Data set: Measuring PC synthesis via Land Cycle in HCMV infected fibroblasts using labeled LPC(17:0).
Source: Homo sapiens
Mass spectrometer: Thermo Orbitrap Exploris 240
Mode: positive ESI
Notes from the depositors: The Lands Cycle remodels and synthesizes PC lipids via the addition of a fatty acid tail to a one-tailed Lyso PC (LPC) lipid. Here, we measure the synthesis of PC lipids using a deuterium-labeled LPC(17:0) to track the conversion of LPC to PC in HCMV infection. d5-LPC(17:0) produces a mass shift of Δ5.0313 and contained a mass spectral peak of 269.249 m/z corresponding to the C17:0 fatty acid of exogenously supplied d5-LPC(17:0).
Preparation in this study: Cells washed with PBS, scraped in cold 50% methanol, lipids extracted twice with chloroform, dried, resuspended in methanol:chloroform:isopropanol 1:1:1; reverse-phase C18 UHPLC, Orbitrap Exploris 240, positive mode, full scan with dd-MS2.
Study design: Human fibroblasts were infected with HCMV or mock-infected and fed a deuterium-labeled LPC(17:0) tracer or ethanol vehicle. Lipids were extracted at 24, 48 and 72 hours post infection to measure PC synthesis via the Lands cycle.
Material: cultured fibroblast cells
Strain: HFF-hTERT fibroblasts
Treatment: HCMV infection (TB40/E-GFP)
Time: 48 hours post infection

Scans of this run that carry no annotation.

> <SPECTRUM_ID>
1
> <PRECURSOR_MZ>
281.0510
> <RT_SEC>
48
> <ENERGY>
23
62.023/0.142
92.988/0.130
202.078/1.000
281.050/0.311
END

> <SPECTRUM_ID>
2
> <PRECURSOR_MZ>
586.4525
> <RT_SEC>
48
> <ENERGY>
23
68.377/0.727
73.543/0.712
79.088/0.773
108.768/0.717
228.972/1.000
583.171/0.763
END

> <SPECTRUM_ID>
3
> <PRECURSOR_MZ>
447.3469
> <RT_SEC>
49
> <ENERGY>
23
65.977/0.544
88.960/0.526
102.103/0.501
106.115/0.532
192.971/0.481
429.144/1.000
END

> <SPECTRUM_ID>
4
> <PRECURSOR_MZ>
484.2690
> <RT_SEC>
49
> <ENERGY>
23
135.026/0.352
181.941/0.327
230.249/0.344
280.842/0.398
381.736/0.379
484.276/1.000
END

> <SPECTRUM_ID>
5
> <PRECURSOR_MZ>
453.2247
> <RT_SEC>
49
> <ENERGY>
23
64.882/0.182
228.965/0.301
356.217/0.195
453.224/1.000
END

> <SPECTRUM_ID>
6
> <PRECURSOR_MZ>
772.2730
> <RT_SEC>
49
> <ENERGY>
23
88.075/0.770
97.931/0.791
168.930/0.864
277.241/0.891
321.033/1.000
363.059/0.866
653.991/0.859
707.984/0.865
726.411/0.884
END

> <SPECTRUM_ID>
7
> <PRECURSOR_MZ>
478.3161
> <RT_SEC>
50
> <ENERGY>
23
61.009/0.977
76.050/0.745
143.169/0.685
228.971/1.000
321.949/0.875
337.234/0.817
END

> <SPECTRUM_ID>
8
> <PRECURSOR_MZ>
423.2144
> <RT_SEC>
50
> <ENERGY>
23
70.979/0.050
149.170/0.051
367.975/0.049
372.947/0.065
423.214/1.000
END

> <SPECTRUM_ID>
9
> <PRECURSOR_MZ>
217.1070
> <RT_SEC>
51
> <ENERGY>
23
61.036/0.264
137.842/0.312
155.071/0.290
217.106/1.000
END

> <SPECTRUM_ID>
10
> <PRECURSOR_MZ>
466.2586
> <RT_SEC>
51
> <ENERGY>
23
63.072/0.183
203.085/1.000
315.795/0.223
438.141/0.205
END

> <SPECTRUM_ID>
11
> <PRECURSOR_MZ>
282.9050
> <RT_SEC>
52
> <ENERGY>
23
90.870/0.816
91.076/0.842
118.061/0.767
148.067/1.000
END

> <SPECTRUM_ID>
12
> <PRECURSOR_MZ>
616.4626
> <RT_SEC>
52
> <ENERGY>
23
67.962/0.774
70.031/0.749
78.027/1.000
90.014/0.882
93.961/0.989
341.800/0.862
423.890/0.858
442.800/0.876
END

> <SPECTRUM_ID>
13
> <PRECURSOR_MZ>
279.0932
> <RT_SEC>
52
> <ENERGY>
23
81.105/0.082
94.013/0.069
158.868/0.087
169.103/0.080
171.944/0.081
279.093/1.000
END

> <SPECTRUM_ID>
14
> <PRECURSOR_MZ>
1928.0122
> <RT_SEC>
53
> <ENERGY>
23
175.990/0.933
194.231/0.789
544.493/0.910
608.102/0.994
904.295/0.745
1387.952/1.000
1749.909/0.939
1842.847/0.870
END

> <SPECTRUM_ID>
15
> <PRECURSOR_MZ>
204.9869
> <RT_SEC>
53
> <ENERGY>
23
88.978/0.160
202.090/0.176
204.987/1.000
END

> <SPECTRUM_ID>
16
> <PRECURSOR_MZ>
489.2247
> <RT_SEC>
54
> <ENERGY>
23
65.090/0.057
160.209/0.056
412.917/0.058
460.352/0.056
489.225/1.000
END

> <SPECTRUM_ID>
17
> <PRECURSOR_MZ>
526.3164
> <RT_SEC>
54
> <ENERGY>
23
139.022/0.806
156.170/0.959
304.152/0.930
340.389/1.000
347.415/0.871
511.406/0.912
END

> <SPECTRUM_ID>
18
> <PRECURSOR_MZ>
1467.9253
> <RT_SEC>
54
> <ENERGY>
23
202.089/1.000
221.779/0.728
228.968/0.586
360.777/0.638
366.845/0.639
654.392/0.634
END

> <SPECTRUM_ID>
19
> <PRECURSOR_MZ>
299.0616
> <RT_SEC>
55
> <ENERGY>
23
74.928/0.668
146.103/0.537
162.160/0.540
163.054/0.578
187.206/0.554
202.090/1.000
225.127/0.860
228.960/0.772
285.084/0.536
299.062/0.851
END

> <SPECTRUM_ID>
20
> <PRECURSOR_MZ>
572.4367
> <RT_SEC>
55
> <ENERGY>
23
103.081/0.157
112.982/0.168
125.892/0.175
128.157/0.155
228.967/1.000
254.741/0.156
320.690/0.174
END

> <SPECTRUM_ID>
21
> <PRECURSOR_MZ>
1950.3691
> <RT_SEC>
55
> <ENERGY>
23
161.729/0.486
164.335/0.526
199.276/0.558
202.089/1.000
228.964/0.728
255.693/0.472
277.106/0.519
619.085/0.480
829.595/0.507
END

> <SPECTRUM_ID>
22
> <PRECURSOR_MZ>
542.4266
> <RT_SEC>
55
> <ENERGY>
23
88.978/0.487
138.891/0.477
151.805/0.511
202.089/1.000
538.417/0.535
END

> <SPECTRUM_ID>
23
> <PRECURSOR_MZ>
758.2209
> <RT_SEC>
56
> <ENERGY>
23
149.045/0.154
221.086/0.159
239.096/0.237
281.051/0.436
299.062/1.000
355.070/0.490
359.028/0.432
415.037/0.456
429.088/0.603
503.107/0.490
END

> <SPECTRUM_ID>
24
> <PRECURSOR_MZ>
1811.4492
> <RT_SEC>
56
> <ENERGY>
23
184.776/0.504
202.089/1.000
206.132/0.455
354.831/0.526
595.491/0.506
623.475/0.518
627.850/0.600
1796.609/0.630
END

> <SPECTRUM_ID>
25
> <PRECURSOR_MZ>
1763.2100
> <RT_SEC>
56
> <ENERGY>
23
312.902/0.691
446.868/0.838
516.492/0.719
763.831/1.000
903.475/0.919
1220.890/0.708
END

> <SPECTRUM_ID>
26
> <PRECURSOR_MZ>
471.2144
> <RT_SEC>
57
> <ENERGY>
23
98.997/0.144
219.952/0.155
338.661/0.158
471.216/1.000
END

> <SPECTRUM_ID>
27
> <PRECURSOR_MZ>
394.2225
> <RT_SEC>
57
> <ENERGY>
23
50.996/0.669
88.978/1.000
204.260/0.594
357.778/0.767
END

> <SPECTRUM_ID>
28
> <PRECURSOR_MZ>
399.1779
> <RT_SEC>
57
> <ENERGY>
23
102.013/0.019
203.936/0.020
243.160/0.024
340.202/0.020
399.178/1.000
END

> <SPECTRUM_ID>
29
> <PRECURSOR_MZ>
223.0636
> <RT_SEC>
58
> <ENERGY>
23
52.007/0.161
124.168/0.142
223.063/1.000
END

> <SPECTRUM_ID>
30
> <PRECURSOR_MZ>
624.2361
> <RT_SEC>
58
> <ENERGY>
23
69.075/0.177
85.866/0.187
93.890/0.149
203.085/1.000
243.139/0.201
292.709/0.159
339.932/0.179
END
